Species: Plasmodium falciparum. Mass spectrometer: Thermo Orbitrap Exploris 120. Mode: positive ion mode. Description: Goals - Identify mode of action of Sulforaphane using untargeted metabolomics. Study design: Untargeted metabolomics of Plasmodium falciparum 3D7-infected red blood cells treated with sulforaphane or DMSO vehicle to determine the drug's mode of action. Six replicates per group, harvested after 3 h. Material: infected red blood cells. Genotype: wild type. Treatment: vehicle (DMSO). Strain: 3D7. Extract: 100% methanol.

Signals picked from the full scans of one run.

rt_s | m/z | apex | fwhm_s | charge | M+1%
644 | 342.265 | 2.6e5 | 31 | - | -
644 | 301.179 | 2.4e5 | 62 | - | -
645 | 74.096 | 1.5e6 | 15 | - | -
645 | 277.103 | 1.1e6 | 13 | 1 | 16
645 | 413.289 | 1.0e6 | 70 | - | -
645 | 146.980 | 8.7e5 | 32 | - | -
645 | 72.044 | 5.1e5 | 37 | - | -
645 | 416.156 | 3.3e5 | 9 | - | -
645 | 322.161 | 3.0e5 | 8 | - | -
645 | 252.144 | 2.7e5 | 31 | - | -
645 | 157.170 | 2.7e5 | 45 | - | -
646 | 166.089 | 2.3e6 | 37 | 1 | 7
646 | 760.424 | 3.9e5 | 23 | - | -
646 | 299.085 | 3.5e5 | 13 | - | -
646 | 331.254 | 3.3e5 | 7 | - | -
646 | 195.123 | 3.3e5 | 60 | - | -
646 | 229.182 | 3.1e5 | 12 | - | -
646 | 641.282 | 2.5e5 | 14 | - | -
647 | 89.071 | 1.5e6 | 59 | - | -
647 | 227.168 | 3.8e5 | 16 | - | -
648 | 144.982 | 1.8e6 | 43 | - | -
648 | 342.141 | 7.9e5 | 11 | - | -
648 | 340.246 | 7.2e5 | 23 | - | -
648 | 430.193 | 4.8e5 | 12 | - | -
648 | 684.783 | 4.2e5 | 5 | - | -
648 | 266.220 | 2.8e5 | 22 | - | -
648 | 343.307 | 2.4e5 | 11 | - | -
648 | 417.246 | 9.3e5 | 13 | - | -
648 | 487.263 | 6.8e5 | 13 | - | -
648 | 340.273 | 5.9e5 | 22 | - | -
648 | 331.077 | 4.2e5 | 15 | - | -
648 | 377.203 | 3.9e5 | 12 | - | -
648 | 453.316 | 3.5e5 | 27 | - | -
648 | 321.166 | 3.4e5 | 10 | - | -
648 | 618.183 | 3.2e5 | 23 | - | -
648 | 717.467 | 2.6e5 | 39 | - | -
648 | 412.139 | 2.6e5 | 14 | - | -
648 | 192.105 | 2.4e5 | 7 | - | -
648 | 418.230 | 2.3e5 | 7 | - | -
648 | 855.351 | 2.2e5 | 12 | - | -
